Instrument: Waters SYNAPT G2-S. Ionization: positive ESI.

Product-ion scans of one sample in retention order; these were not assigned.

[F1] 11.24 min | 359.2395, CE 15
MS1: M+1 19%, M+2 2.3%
#Peak m/z	Rel. Int.
114.121	0.024
134.169	0.028
158.030	0.101
190.160	0.026
226.994	0.052
229.755	0.031
345.886	0.038
359.240	1.000

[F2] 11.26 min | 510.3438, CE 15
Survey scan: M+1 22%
#Peak m/z	Rel. Int.
220.836	0.190
237.051	0.419
245.136	0.263
284.693	0.181
332.007	0.186
332.807	0.212
343.243	0.194
427.290	0.233
427.808	0.229
510.341	1.000

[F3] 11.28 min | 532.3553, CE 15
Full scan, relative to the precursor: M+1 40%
#Peak m/z	Rel. Int.
160.203	0.676
198.964	0.971
207.830	0.706
245.110	0.706
281.205	0.647
427.294	1.000
467.312	0.735
508.398	0.765
514.572	0.618
532.355	0.853

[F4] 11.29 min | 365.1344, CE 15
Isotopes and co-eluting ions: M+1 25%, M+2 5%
#Peak m/z	Rel. Int.
172.089	0.970
268.332	1.000
293.173	0.424
297.914	0.576
309.215	0.485
320.297	0.515
360.231	0.455

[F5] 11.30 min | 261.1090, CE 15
#Peak m/z	Rel. Int.
111.044	0.594
137.080	1.000
157.089	0.550
180.077	0.400
190.078	0.525
202.126	0.675
203.091	0.475
204.146	0.475
220.208	0.375
248.089	0.600

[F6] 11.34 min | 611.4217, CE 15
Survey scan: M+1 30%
#Peak m/z	Rel. Int.
283.032	0.124
326.967	0.046
331.229	0.046
355.066	0.097
355.074	0.113
357.068	0.051
358.065	0.074
459.175	0.058
551.489	0.051
611.418	1.000

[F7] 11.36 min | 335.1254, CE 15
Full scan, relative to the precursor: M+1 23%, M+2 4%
#Peak m/z	Rel. Int.
173.090	0.583
187.122	0.825
239.098	1.000
296.157	0.708
308.191	0.667
312.702	0.625
321.197	0.750

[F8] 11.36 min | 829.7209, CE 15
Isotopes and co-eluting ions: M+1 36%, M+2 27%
#Peak m/z	Rel. Int.
156.011	0.071
343.903	0.066
428.851	0.081
434.114	0.074
518.461	0.079
552.503	0.069
573.478	0.081
669.317	0.104
765.483	0.081
829.723	1.000

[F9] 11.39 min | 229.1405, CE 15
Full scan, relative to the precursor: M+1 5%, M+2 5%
#Peak m/z	Rel. Int.
130.066	1.000
158.188	0.737
163.211	0.719
170.790	0.667
174.124	0.649
189.109	0.631
193.090	0.930
201.100	0.631
210.762	0.702
217.005	0.614

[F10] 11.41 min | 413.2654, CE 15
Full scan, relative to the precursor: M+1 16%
#Peak m/z	Rel. Int.
114.090	0.213
301.137	0.347
305.774	0.225
357.140	0.280
363.981	0.240
389.791	0.240
394.072	0.333
394.231	0.293
397.906	0.253
408.697	1.000

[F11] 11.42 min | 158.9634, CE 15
#Peak m/z	Rel. Int.
103.054	0.441
116.046	1.000
143.072	0.559
144.077	0.471
156.072	0.500

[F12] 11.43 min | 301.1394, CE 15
#Peak m/z	Rel. Int.
144.083	0.500
213.120	0.905
231.106	1.000
244.129	0.357

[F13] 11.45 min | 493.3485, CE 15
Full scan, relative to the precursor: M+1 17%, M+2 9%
#Peak m/z	Rel. Int.
112.863	0.385
154.820	0.269
243.200	0.276
271.799	0.282
279.819	0.269
322.850	0.250
423.104	0.526
429.802	0.301
475.088	0.314
493.342	1.000

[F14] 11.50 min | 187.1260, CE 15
#Peak m/z	Rel. Int.
104.062	0.564
107.073	0.385
132.067	0.487
148.101	0.513
150.106	1.000
159.094	0.487

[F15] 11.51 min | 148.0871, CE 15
#Peak m/z	Rel. Int.
136.098	1.000

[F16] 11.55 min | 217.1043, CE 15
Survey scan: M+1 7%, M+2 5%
#Peak m/z	Rel. Int.
118.064	0.460
131.052	0.433
135.071	0.541
144.083	0.697
155.181	0.649
163.100	0.757
172.088	0.622
187.239	0.403
208.201	0.784
217.104	1.000

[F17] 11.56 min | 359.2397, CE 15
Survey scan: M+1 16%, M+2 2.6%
#Peak m/z	Rel. Int.
100.133	0.083
139.131	0.083
156.831	0.266
232.204	0.089
239.088	0.272
252.047	0.111
280.767	0.183
359.245	1.000

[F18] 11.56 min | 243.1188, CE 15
#Peak m/z	Rel. Int.
118.078	0.122
124.086	1.000
130.065	0.209
132.079	0.287
159.106	0.192
172.097	0.139
186.103	0.279
199.115	0.200

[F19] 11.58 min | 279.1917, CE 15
#Peak m/z	Rel. Int.
138.061	0.543
186.023	0.391
201.046	0.967
201.785	0.370
202.052	0.370
214.112	0.424
231.017	0.913
237.143	1.000
243.907	0.435
257.999	0.380

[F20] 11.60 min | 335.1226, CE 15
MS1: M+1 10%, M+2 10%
#Peak m/z	Rel. Int.
135.961	0.396
193.079	0.440
241.142	0.640
244.179	0.300
292.862	0.740
335.124	1.000

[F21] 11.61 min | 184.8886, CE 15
#Peak m/z	Rel. Int.
117.059	0.704
126.131	0.741
157.088	1.000
158.098	0.614
171.093	0.630

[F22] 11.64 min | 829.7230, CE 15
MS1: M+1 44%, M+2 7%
#Peak m/z	Rel. Int.
133.088	0.084
347.052	0.049
523.456	0.044
551.507	0.084
552.509	0.053
573.467	0.054
616.022	0.056
692.821	0.047
790.696	0.054
829.717	1.000

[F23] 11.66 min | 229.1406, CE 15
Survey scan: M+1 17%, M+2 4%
#Peak m/z	Rel. Int.
107.058	0.733
148.091	0.561
149.082	0.684
153.168	0.700
162.947	0.977
171.067	0.863
183.153	0.667
188.117	1.000
197.068	0.554
212.832	0.635

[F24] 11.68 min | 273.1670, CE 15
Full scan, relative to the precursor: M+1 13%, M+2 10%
#Peak m/z	Rel. Int.
119.063	0.295
157.088	0.175
192.174	0.218
203.153	0.197
215.106	0.175
220.778	0.251
222.079	0.557
258.324	0.208
259.094	0.208
273.166	1.000

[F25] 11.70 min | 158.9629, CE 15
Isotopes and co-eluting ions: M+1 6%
#Peak m/z	Rel. Int.
121.073	0.358
142.065	0.371
143.073	1.000
147.082	0.597

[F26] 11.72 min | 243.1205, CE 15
#Peak m/z	Rel. Int.
111.877	0.965
124.087	1.000
175.091	0.737
181.065	0.772
188.228	0.614
189.898	0.649
193.151	0.790
214.113	0.631
231.812	0.860
241.232	0.737

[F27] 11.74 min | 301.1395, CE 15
#Peak m/z	Rel. Int.
133.076	1.000
145.087	0.455
202.147	0.691
234.979	0.600
239.298	0.782
245.192	0.291
281.170	0.344
284.215	0.400

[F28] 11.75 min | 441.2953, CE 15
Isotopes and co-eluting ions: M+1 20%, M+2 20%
#Peak m/z	Rel. Int.
181.086	0.552
222.079	1.000
244.882	0.586
252.133	0.580
357.142	0.483
358.151	0.517
401.359	0.517
441.289	0.793

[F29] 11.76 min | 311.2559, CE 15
#Peak m/z	Rel. Int.
158.096	0.528
166.852	0.583
210.093	0.639
251.124	1.000
272.054	0.611
311.259	0.351

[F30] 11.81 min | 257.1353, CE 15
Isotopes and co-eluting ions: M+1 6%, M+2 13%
#Peak m/z	Rel. Int.
121.102	0.647
134.085	0.471
198.104	0.392
199.096	0.469
200.106	0.411
215.119	1.000
231.139	0.686
240.095	0.392
240.263	0.686
257.138	0.471

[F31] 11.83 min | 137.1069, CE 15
#Peak m/z	Rel. Int.
121.075	1.000

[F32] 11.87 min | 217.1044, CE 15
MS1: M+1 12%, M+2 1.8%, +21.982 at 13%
#Peak m/z	Rel. Int.
119.062	0.615
159.090	0.487
160.096	0.482
160.110	0.461
161.035	0.505
162.105	0.819
173.103	0.487
189.149	0.820
203.121	0.487
217.103	1.000

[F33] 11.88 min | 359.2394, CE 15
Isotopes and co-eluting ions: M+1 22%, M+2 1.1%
#Peak m/z	Rel. Int.
247.989	0.060
320.054	0.075
341.016	0.050
344.147	0.034
359.240	1.000

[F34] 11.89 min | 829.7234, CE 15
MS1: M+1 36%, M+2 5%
#Peak m/z	Rel. Int.
298.284	0.081
363.090	0.108
413.714	0.057
415.033	0.081
458.406	0.117
532.749	0.078
573.500	0.057
689.568	0.084
727.508	0.069
829.734	1.000

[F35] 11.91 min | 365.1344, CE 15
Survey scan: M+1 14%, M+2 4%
#Peak m/z	Rel. Int.
155.181	0.532
176.976	0.548
190.124	0.548
205.051	0.677
248.041	1.000
249.207	0.919
282.920	0.532
295.993	0.758
314.950	0.548
326.339	0.871

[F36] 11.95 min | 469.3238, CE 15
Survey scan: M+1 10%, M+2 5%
#Peak m/z	Rel. Int.
163.138	0.181
179.065	0.446
213.151	0.193
258.105	0.181
259.118	0.181
317.133	0.302
357.142	0.181
397.210	0.181
469.325	1.000

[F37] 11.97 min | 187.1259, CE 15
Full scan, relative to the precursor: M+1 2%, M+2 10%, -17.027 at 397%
#Peak m/z	Rel. Int.
108.055	0.389
121.078	0.417
131.088	0.417
132.062	0.467
148.085	0.715
149.080	1.000
156.052	0.444
163.102	0.611
171.103	0.603
172.074	0.611

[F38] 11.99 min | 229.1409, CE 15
#Peak m/z	Rel. Int.
127.978	0.569
146.078	0.400
149.069	0.415
158.931	0.523
184.998	0.539
189.112	1.000
191.782	0.461
208.121	0.446
210.759	0.554
216.120	0.523

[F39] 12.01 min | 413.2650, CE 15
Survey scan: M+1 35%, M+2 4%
#Peak m/z	Rel. Int.
104.888	0.641
125.850	0.487
235.881	0.510
304.114	0.434
317.294	0.359
334.877	1.000
335.143	0.436
357.138	0.359
359.364	0.513
378.911	0.615

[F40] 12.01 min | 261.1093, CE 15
#Peak m/z	Rel. Int.
128.065	0.757
133.075	0.595
144.069	0.406
145.064	0.648
152.951	0.487
163.124	0.378
173.936	0.487
189.089	0.595
192.076	1.000

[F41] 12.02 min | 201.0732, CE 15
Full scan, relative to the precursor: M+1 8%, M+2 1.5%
#Peak m/z	Rel. Int.
128.048	0.606
146.084	0.788
161.098	0.424
163.123	1.000
173.069	0.455
185.092	0.667

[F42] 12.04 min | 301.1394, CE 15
#Peak m/z	Rel. Int.
103.024	0.635
138.903	0.682
170.965	0.841
181.822	0.794
207.863	0.682
214.881	1.000
248.158	0.619
250.773	0.651
275.313	0.571
290.761	0.587

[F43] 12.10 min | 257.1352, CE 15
#Peak m/z	Rel. Int.
134.061	1.000
157.094	0.760
160.022	0.720
173.105	0.760
212.144	0.880
218.126	0.957
257.135	0.760

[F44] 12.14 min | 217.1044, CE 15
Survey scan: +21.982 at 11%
#Peak m/z	Rel. Int.
130.954	0.673
134.133	0.500
135.104	0.365
143.075	0.404
150.038	0.481
191.051	0.481
191.088	0.423
200.105	0.404
201.117	1.000
217.104	0.404

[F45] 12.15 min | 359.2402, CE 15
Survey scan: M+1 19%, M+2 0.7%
#Peak m/z	Rel. Int.
152.108	0.035
162.966	0.039
185.000	0.095
269.220	0.055
285.851	0.046
313.192	0.039
340.233	0.072
357.673	0.056
359.236	1.000

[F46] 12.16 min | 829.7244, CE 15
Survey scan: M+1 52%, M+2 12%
#Peak m/z	Rel. Int.
108.854	0.044
176.012	0.055
291.237	0.066
413.256	0.059
473.251	0.055
551.500	0.073
559.471	0.040
655.329	0.059
698.470	0.055
829.726	1.000

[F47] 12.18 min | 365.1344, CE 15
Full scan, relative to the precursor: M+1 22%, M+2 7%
#Peak m/z	Rel. Int.
100.990	0.411
240.833	0.592
242.113	0.321
247.945	0.472
291.047	0.321
321.146	0.321
342.733	0.482
344.743	0.522
354.049	0.341
365.132	1.000

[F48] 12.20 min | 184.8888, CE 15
#Peak m/z	Rel. Int.
107.580	0.846
122.071	1.000
159.634	0.607
171.089	0.786

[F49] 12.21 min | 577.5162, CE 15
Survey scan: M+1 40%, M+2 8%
#Peak m/z	Rel. Int.
117.090	0.161
135.116	0.136
143.117	0.184
220.105	0.169
232.891	0.288
369.427	0.415
448.866	0.186
523.260	0.144
540.419	0.373
577.515	1.000

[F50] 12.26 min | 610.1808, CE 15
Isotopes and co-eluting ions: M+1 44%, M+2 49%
#Peak m/z	Rel. Int.
221.084	0.482
266.997	0.724
281.049	0.584
282.052	0.255
355.070	1.000
356.066	0.479
356.075	0.207
357.065	0.235
400.983	0.537
610.186	0.392

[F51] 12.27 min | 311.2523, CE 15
#Peak m/z	Rel. Int.
145.076	0.857
185.893	0.905
211.094	0.952
242.142	0.714
268.264	1.000

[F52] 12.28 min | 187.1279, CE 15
#Peak m/z	Rel. Int.
119.060	0.463
123.092	0.463
132.082	0.512
157.069	0.385
159.044	0.537
170.084	1.000
176.114	0.366

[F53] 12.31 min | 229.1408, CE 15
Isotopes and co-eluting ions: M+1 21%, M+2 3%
#Peak m/z	Rel. Int.
104.925	0.640
127.055	0.600
149.079	0.900
156.825	0.800
159.102	0.620
170.095	1.000
192.027	0.560
214.800	0.660
214.895	0.640
229.137	0.600

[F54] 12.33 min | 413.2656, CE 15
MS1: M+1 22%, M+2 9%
#Peak m/z	Rel. Int.
103.059	1.000
146.960	0.375
162.798	0.359
184.886	0.391
267.083	0.359
293.136	0.297
347.127	0.234
357.150	0.766
372.172	0.500
413.264	0.562

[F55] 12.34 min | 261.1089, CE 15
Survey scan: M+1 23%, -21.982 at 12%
#Peak m/z	Rel. Int.
128.955	0.167
135.089	0.189
135.109	0.400
145.029	0.433
160.888	0.311
162.089	1.000
171.094	0.211
179.114	0.222
189.094	0.278
214.066	0.333

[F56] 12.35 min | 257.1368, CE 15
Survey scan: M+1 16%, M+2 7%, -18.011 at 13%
#Peak m/z	Rel. Int.
123.056	0.636
130.067	0.636
136.085	0.818
136.102	0.681
154.068	0.864
182.100	0.681
198.126	1.000
202.128	0.681
226.124	0.727
240.098	0.773

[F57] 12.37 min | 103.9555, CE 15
#Peak m/z	Rel. Int.
100.358	1.000
100.619	0.917

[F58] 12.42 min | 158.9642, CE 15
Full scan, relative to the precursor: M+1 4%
#Peak m/z	Rel. Int.
109.010	0.517
117.059	1.000
143.073	0.828
157.083	0.896

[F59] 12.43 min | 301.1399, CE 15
#Peak m/z	Rel. Int.
112.096	0.306
185.081	0.367
191.126	0.327
202.159	1.000
204.085	0.408
255.154	0.469
257.104	0.327
258.183	0.367

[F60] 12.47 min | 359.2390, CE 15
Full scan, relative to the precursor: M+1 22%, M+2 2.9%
#Peak m/z	Rel. Int.
106.139	0.039
117.068	0.099
204.142	0.055
345.828	0.065
352.361	0.047
359.241	1.000

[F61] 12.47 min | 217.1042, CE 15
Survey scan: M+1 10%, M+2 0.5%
#Peak m/z	Rel. Int.
103.052	0.467
121.988	0.355
128.063	0.645
147.090	0.511
149.085	0.662
158.098	0.578
160.067	0.355
171.092	1.000
185.829	0.711
217.105	0.556

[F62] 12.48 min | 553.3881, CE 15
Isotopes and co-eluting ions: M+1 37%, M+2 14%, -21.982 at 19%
#Peak m/z	Rel. Int.
114.860	0.177
158.029	0.178
158.966	0.262
222.906	0.178
264.199	0.239
289.136	0.224
325.189	0.178
515.419	0.170
545.520	0.293
553.382	1.000

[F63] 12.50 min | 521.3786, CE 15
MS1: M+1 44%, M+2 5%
#Peak m/z	Rel. Int.
180.203	0.607
198.102	0.472
289.054	0.562
291.831	0.472
307.151	0.494
336.882	0.528
349.227	0.560
389.360	0.573
443.313	0.461
460.165	1.000

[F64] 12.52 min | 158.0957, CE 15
#Peak m/z	Rel. Int.
106.124	0.435
127.055	0.582
143.073	0.348
144.079	0.587
145.080	0.565
147.081	1.000
147.087	0.850
156.082	0.674
158.094	0.957

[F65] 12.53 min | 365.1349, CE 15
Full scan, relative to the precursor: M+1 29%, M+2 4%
#Peak m/z	Rel. Int.
123.041	0.322
202.121	0.482
207.136	0.339
283.693	0.322
300.042	0.536
308.825	1.000
323.237	0.911

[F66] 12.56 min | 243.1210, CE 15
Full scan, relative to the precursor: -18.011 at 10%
#Peak m/z	Rel. Int.
103.054	0.689
111.081	0.606
133.074	0.909
135.824	0.606
136.089	0.788
163.098	0.697
171.054	0.876
174.088	0.697
189.098	0.636
228.135	1.000

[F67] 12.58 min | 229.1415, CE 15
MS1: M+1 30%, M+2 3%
#Peak m/z	Rel. Int.
130.041	0.571
134.867	0.400
146.090	0.371
171.094	0.371
172.091	1.000
193.208	0.514
195.211	0.357
205.113	0.471
213.148	0.329
229.143	0.371

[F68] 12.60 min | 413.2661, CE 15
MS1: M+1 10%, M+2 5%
#Peak m/z	Rel. Int.
171.006	0.535
292.907	0.211
295.713	0.237
305.767	0.167
331.952	0.307
350.174	0.474
350.259	0.175
371.159	1.000
389.817	0.202
413.269	0.254

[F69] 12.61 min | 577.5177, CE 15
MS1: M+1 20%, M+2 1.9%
#Peak m/z	Rel. Int.
145.061	0.867
216.921	0.578
334.153	0.733
347.259	0.689
369.268	0.622
377.047	1.000
443.309	0.511
497.770	0.911
573.469	0.733
577.516	0.689

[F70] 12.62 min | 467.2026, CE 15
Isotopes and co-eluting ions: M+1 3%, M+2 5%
#Peak m/z	Rel. Int.
169.131	0.324
198.964	0.300
242.958	0.225
295.360	0.238
311.090	0.300
312.095	0.288
313.087	0.300
355.081	0.425
418.323	0.312
467.205	1.000

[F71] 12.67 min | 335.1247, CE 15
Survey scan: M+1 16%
#Peak m/z	Rel. Int.
107.085	0.259
119.089	0.389
123.089	0.296
147.102	0.278
174.089	0.389
261.241	1.000

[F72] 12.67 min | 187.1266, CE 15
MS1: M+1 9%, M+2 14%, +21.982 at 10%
#Peak m/z	Rel. Int.
118.066	0.571
132.083	0.771
145.080	1.000
146.091	0.771
158.057	1.000
172.095	0.514

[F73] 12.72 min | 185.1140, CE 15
#Peak m/z	Rel. Int.
143.086	0.439
145.075	0.732
146.082	0.683
148.088	0.342
157.046	1.000
171.102	0.415

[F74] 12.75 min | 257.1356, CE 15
#Peak m/z	Rel. Int.
118.065	0.293
130.063	0.219
146.073	1.000
160.087	0.268
174.993	0.268
212.118	0.268
213.243	0.207
229.161	0.317
240.114	0.293
246.216	0.232

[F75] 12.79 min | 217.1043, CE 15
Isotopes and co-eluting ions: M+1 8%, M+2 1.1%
#Peak m/z	Rel. Int.
123.091	0.382
128.064	0.485
143.075	0.588
160.087	0.353
163.044	0.279
183.097	1.000
204.123	0.323
211.206	0.221

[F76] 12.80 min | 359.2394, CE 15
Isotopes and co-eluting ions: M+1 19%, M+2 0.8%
#Peak m/z	Rel. Int.
188.110	0.033
200.112	0.047
204.170	0.043
224.030	0.053
255.158	0.065
302.243	0.031
333.146	0.055
349.926	0.029
359.240	1.000

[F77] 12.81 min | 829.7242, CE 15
#Peak m/z	Rel. Int.
226.954	0.141
288.158	0.121
523.464	0.175
551.507	0.204
573.487	0.223
574.494	0.141
620.047	0.146
757.524	0.126
799.790	0.223
829.727	1.000

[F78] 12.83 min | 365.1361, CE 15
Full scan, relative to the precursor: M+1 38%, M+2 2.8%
#Peak m/z	Rel. Int.
105.034	0.441
151.810	0.496
167.993	0.427
200.073	0.786
201.854	0.648
303.302	0.427
310.117	0.565
350.255	0.827
365.131	0.599
365.140	1.000

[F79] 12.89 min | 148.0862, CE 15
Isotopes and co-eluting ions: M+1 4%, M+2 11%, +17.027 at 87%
#Peak m/z	Rel. Int.
107.072	0.468
108.078	0.502
121.090	0.502
124.087	0.452
148.084	1.000

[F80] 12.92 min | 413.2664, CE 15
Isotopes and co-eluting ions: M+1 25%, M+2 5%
#Peak m/z	Rel. Int.
136.076	0.251
168.157	0.292
272.162	0.214
311.215	0.284
331.317	0.398
371.158	0.797
371.165	1.000
372.168	0.360
374.820	0.253
413.260	0.299

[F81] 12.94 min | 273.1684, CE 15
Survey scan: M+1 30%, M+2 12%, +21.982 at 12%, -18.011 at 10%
#Peak m/z	Rel. Int.
107.054	0.253
118.052	0.210
134.094	0.689
193.075	0.240
217.133	0.285
230.136	0.584
243.103	0.225
273.166	1.000

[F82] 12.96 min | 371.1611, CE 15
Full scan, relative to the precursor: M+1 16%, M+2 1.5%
#Peak m/z	Rel. Int.
166.924	0.827
203.908	0.750
281.208	0.981
307.171	0.654
309.136	0.615
335.229	1.000
338.333	0.827
351.827	0.750
354.280	0.673
371.164	0.728

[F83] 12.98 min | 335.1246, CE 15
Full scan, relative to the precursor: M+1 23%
#Peak m/z	Rel. Int.
132.998	0.383
135.005	0.501
138.136	0.570
149.072	1.000
179.945	0.453
184.885	0.342
228.125	0.456
238.116	0.410
241.127	0.592
292.234	0.524

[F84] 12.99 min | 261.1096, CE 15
#Peak m/z	Rel. Int.
107.068	0.471
112.057	0.618
135.087	0.441
147.069	0.647
160.114	0.882
218.127	1.000
222.131	0.674

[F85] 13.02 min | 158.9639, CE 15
#Peak m/z	Rel. Int.
115.271	0.583
116.062	1.000
131.072	0.875

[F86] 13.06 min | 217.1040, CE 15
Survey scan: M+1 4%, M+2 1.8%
#Peak m/z	Rel. Int.
121.083	0.229
143.073	0.229
149.119	0.410
158.093	0.205
163.133	0.420
175.095	0.289
176.111	0.482
199.130	0.265
201.073	0.217
217.104	1.000

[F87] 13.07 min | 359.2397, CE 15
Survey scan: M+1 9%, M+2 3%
#Peak m/z	Rel. Int.
144.069	0.082
146.096	0.077
232.008	0.041
303.185	0.077
318.177	0.036
332.109	0.039
334.943	0.043
359.240	1.000

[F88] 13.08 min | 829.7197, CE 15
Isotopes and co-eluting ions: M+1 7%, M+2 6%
#Peak m/z	Rel. Int.
373.928	0.076
413.784	0.063
475.133	0.051
499.371	0.055
552.501	0.104
556.435	0.057
566.700	0.053
573.484	0.068
611.086	0.053
829.716	1.000

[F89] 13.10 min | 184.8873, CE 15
#Peak m/z	Rel. Int.
125.094	0.402
128.141	0.486
130.120	1.000
131.823	0.361
132.073	0.486
160.095	0.500
161.810	0.375
168.138	0.472
170.004	0.444
173.064	0.403

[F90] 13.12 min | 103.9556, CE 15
#Peak m/z	Rel. Int.
104.416	1.000

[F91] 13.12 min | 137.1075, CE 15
#Peak m/z	Rel. Int.
103.638	0.792
137.105	1.000

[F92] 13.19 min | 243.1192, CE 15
#Peak m/z	Rel. Int.
115.056	0.415
123.082	0.369
124.085	0.677
148.088	0.292
172.112	0.354
174.127	0.415
182.097	1.000
199.093	0.385
201.116	0.738
204.149	0.477

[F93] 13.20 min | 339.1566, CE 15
#Peak m/z	Rel. Int.
135.054	0.428
162.103	0.543
173.079	1.000
185.887	0.571
216.124	0.543
251.118	0.400
301.076	0.600
334.344	0.600

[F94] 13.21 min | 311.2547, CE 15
#Peak m/z	Rel. Int.
148.070	0.330
157.064	0.344
165.105	0.350
172.089	0.309
172.112	0.618
177.020	0.844
227.120	0.577
228.138	0.350
230.141	1.000
270.178	0.474

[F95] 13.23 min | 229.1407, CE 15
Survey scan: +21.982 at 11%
#Peak m/z	Rel. Int.
126.148	0.670
133.089	0.738
148.087	0.803
149.107	0.721
151.818	0.803
174.128	0.738
176.802	0.918
189.114	0.688
198.108	0.869
221.789	1.000

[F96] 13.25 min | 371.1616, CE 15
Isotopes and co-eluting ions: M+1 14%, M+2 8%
#Peak m/z	Rel. Int.
114.009	0.324
240.122	0.310
294.277	0.396
305.225	0.586
311.174	0.638
317.160	0.379
321.729	0.328
325.336	0.793
347.824	0.328
371.160	1.000

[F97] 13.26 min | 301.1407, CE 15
#Peak m/z	Rel. Int.
159.034	0.594
184.887	0.469
204.121	0.969
225.880	0.874
231.079	1.000
270.249	0.531

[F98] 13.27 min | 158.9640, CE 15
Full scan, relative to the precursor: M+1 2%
#Peak m/z	Rel. Int.
105.048	0.576
133.074	0.849
135.091	0.849
141.938	0.606
145.076	1.000
147.081	0.697

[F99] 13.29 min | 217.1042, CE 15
#Peak m/z	Rel. Int.
104.899	0.729
119.106	0.716
120.081	1.000
139.924	0.553
154.202	0.743
183.793	0.716
195.070	0.527
200.883	0.567
204.961	0.554
213.861	0.662

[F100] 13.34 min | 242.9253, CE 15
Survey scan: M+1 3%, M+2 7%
#Peak m/z	Rel. Int.
124.085	0.508
124.089	1.000
133.073	0.147
148.086	0.344
149.121	0.143
160.084	0.152
185.053	0.160
201.010	0.119
202.131	0.213
230.133	0.164

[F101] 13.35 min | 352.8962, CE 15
#Peak m/z	Rel. Int.
110.071	0.198
124.086	0.488
148.088	0.573
189.115	0.260
215.087	0.203
230.141	1.000
231.126	0.253
271.165	0.243
295.165	0.234
296.151	0.274

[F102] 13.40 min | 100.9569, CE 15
#Peak m/z	Rel. Int.
100.334	1.000

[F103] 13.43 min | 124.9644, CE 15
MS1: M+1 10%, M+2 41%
#Peak m/z	Rel. Int.
104.009	0.194
107.914	0.136
112.021	1.000
112.139	0.243
115.050	0.184
121.158	0.214
123.085	0.223

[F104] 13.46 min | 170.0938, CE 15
#Peak m/z	Rel. Int.
114.081	0.452
114.954	0.762
128.059	0.438
129.016	0.515
130.960	0.591
131.930	1.000
131.934	0.925
132.957	0.305
152.058	0.458

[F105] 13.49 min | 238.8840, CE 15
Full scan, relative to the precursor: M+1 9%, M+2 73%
#Peak m/z	Rel. Int.
112.919	0.745
128.951	0.617
136.931	0.553
138.899	0.787
140.898	0.553
140.916	1.000
142.123	0.553
158.898	0.787
158.929	0.553
174.993	0.638

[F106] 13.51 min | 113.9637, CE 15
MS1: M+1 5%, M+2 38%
#Peak m/z	Rel. Int.
103.947	0.471
106.946	0.314
106.991	0.294
107.142	1.000

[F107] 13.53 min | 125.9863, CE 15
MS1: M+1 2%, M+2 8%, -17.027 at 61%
#Peak m/z	Rel. Int.
110.541	1.000
119.845	0.850
124.417	0.750

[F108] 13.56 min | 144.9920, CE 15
#Peak m/z	Rel. Int.
102.953	0.444
105.955	0.667
107.037	0.556
109.036	0.611
115.152	1.000
124.025	0.556
127.171	0.417
134.107	0.389

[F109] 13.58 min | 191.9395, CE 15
#Peak m/z	Rel. Int.
104.957	0.319
107.050	1.000
113.962	0.958
116.935	0.979
122.968	0.638
135.089	0.447
137.965	0.298
174.126	0.681
178.078	0.298

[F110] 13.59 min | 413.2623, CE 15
#Peak m/z	Rel. Int.
116.895	0.384
126.067	0.942
146.872	1.000
220.041	0.681
231.864	0.384
232.016	1.000
248.873	0.372
262.788	0.337
306.332	0.465
313.229	0.488

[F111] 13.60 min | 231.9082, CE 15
#Peak m/z	Rel. Int.
122.972	0.168
130.907	0.278
132.903	1.000
132.907	0.186
134.894	0.387
150.913	0.495
150.918	0.259
152.932	0.238
191.942	0.220
192.889	0.191

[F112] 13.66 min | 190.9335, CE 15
#Peak m/z	Rel. Int.
104.959	0.568
105.962	1.000
107.051	0.447
108.960	0.579
109.960	0.421
119.933	0.447
135.043	0.544
151.111	0.447
165.068	0.631
168.926	0.474

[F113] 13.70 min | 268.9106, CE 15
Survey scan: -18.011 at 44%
#Peak m/z	Rel. Int.
132.836	0.519
157.900	0.570
168.925	0.607
202.189	0.494
223.017	0.937
235.873	0.557
240.940	1.000
243.055	0.494
245.250	0.646
248.286	0.506

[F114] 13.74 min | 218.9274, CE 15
#Peak m/z	Rel. Int.
116.930	0.236
118.919	0.547
120.954	1.000
122.949	0.169
134.167	0.108
138.959	0.132
138.964	0.529
140.958	0.263
209.875	0.128
216.070	0.122

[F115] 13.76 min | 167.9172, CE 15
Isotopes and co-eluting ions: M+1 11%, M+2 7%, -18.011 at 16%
#Peak m/z	Rel. Int.
104.086	0.567
111.129	0.773
112.955	1.000
114.094	0.659
127.954	0.523
130.963	0.477
140.063	0.477
142.959	0.591
152.063	0.409
159.185	0.568

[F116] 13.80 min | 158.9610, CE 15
#Peak m/z	Rel. Int.
116.977	0.905
117.068	1.000
149.432	0.857

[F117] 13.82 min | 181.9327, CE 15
#Peak m/z	Rel. Int.
100.960	0.556
101.115	1.000
102.925	0.704

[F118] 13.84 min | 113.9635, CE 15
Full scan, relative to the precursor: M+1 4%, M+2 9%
#Peak m/z	Rel. Int.
101.509	0.532
104.328	0.516
105.444	0.742
106.348	1.000
108.602	0.613
111.500	0.613
111.897	0.536
